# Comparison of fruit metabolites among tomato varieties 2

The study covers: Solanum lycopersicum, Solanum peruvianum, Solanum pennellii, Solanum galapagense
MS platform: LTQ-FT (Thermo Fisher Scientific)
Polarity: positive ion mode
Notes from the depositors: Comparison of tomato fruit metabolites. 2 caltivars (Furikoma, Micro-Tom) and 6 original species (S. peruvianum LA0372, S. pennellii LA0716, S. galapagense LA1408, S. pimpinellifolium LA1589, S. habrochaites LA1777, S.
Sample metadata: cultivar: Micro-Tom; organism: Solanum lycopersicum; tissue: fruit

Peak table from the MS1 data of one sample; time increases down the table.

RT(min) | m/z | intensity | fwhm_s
0.06 | 376.039 | 5.4e4 | 11
0.09 | 236.184 | 3.8e4 | 6
0.11 | 311.002 | 5.1e4 | 13
0.11 | 215.850 | 8.5e3 | 11
0.17 | 223.427 | 5.4e3 | 17
0.25 | 269.948 | 1.5e4 | 30
0.25 | 541.283 | 6.1e3 | 17
0.30 | 810.382 | 4.8e4 | 9
0.32 | 265.954 | 5.4e4 | 22
0.32 | 553.264 | 2.5e4 | 31
0.32 | 811.440 | 1.3e4 | 17
0.32 | 1219.579 | 7.3e3 | 14
0.35 | 810.938 | 2.9e4 | 23
0.35 | 312.999 | 1.6e4 | 23
0.35 | 821.412 | 6.7e3 | 22
0.35 | 1123.642 | 6.6e3 | 12
0.35 | 818.901 | 3.5e3 | 9
0.40 | 359.742 | 7.0e3 | 22
0.43 | 553.598 | 2.3e4 | 31
0.43 | 377.042 | 8.7e3 | 30
0.43 | 307.990 | 3.6e3 | 19
0.48 | 265.954 | 6.2e4 | 16
0.53 | 810.379 | 3.7e4 | 5
0.53 | 609.319 | 5.5e3 | 16
0.53 | 610.316 | 4.9e3 | 11
0.56 | 553.602 | 2.0e4 | 20
0.59 | 570.331 | 1.7e4 | 16
0.61 | 811.387 | 1.5e4 | 16
0.61 | 311.998 | 8.8e3 | 13
0.64 | 309.005 | 6.5e4 | 20
0.64 | 540.614 | 2.6e4 | 11
0.64 | 1115.072 | 1.8e4 | 16
0.64 | 415.450 | 1.6e4 | 19
0.64 | 625.280 | 1.2e4 | 23
0.64 | 1080.909 | 5.4e3 | 11
0.66 | 1124.701 | 1.3e4 | 17
0.72 | 540.935 | 5.4e3 | 11
0.72 | 812.929 | 5.4e3 | 11
0.74 | 541.284 | 5.7e3 | 8
0.77 | 610.263 | 1.1e4 | 20
0.77 | 1361.296 | 6.1e3 | 11
0.85 | 810.972 | 3.2e3 | 12
0.87 | 267.952 | 7.0e4 | 40
0.87 | 540.615 | 4.6e4 | 15
0.87 | 812.427 | 4.5e4 | 8
0.87 | 553.266 | 4.3e4 | 34
0.87 | 415.450 | 2.3e4 | 8
0.87 | 811.905 | 1.6e4 | 12
0.87 | 312.999 | 1.6e4 | 33
0.87 | 539.613 | 1.5e4 | 6
0.87 | 810.953 | 1.5e4 | 15
0.87 | 1361.278 | 1.3e4 | 12
0.87 | 558.588 | 1.2e4 | 14
0.87 | 1140.668 | 1.1e4 | 14
0.87 | 379.039 | 1.1e4 | 11
0.87 | 269.809 | 1.1e4 | 28
0.87 | 553.253 | 9.1e3 | 12
0.87 | 819.922 | 8.5e3 | 17
0.87 | 578.315 | 6.6e3 | 6
0.87 | 280.006 | 6.0e3 | 14
0.90 | 311.002 | 7.1e4 | 39
0.90 | 236.184 | 4.1e4 | 9
0.90 | 834.417 | 2.8e4 | 9
0.90 | 570.829 | 2.8e4 | 14
0.90 | 311.992 | 2.6e4 | 14
0.90 | 829.897 | 2.3e4 | 40
0.90 | 1217.576 | 2.2e4 | 36
0.90 | 415.199 | 1.9e4 | 12
0.90 | 313.992 | 1.6e4 | 8
0.90 | 359.750 | 9.2e3 | 42
0.90 | 378.031 | 9.0e3 | 45
0.90 | 1219.577 | 7.8e3 | 14
0.90 | 1102.665 | 6.9e3 | 36
0.90 | 609.231 | 5.6e3 | 11
0.92 | 539.623 | 9.0e3 | 47
0.92 | 579.273 | 6.3e3 | 17
0.95 | 607.268 | 1.5e4 | 25
0.97 | 380.034 | 2.1e4 | 55
0.97 | 1119.735 | 1.3e4 | 20
0.97 | 1361.767 | 1.2e4 | 8
0.97 | 553.588 | 1.1e4 | 17
0.97 | 812.407 | 4.4e3 | 17
1.00 | 377.042 | 8.8e3 | 14
1.02 | 553.933 | 1.7e4 | 22
1.02 | 313.993 | 1.6e4 | 17
1.02 | 359.743 | 8.7e3 | 20
1.05 | 311.003 | 6.3e4 | 6
1.10 | 625.282 | 8.0e3 | 19
1.18 | 215.848 | 6.2e3 | 20
1.18 | 235.185 | 3.9e3 | 11
1.18 | 570.316 | 3.7e3 | 11
1.21 | 1115.571 | 7.8e3 | 14
1.21 | 1080.562 | 6.9e3 | 11
1.21 | 312.000 | 6.5e3 | 30
1.23 | 821.413 | 7.4e3 | 33
1.28 | 1361.293 | 7.3e3 | 9
1.31 | 812.926 | 4.7e3 | 11
1.34 | 811.386 | 1.6e4 | 9
1.36 | 308.004 | 3.4e4 | 28
1.36 | 378.031 | 8.5e3 | 19
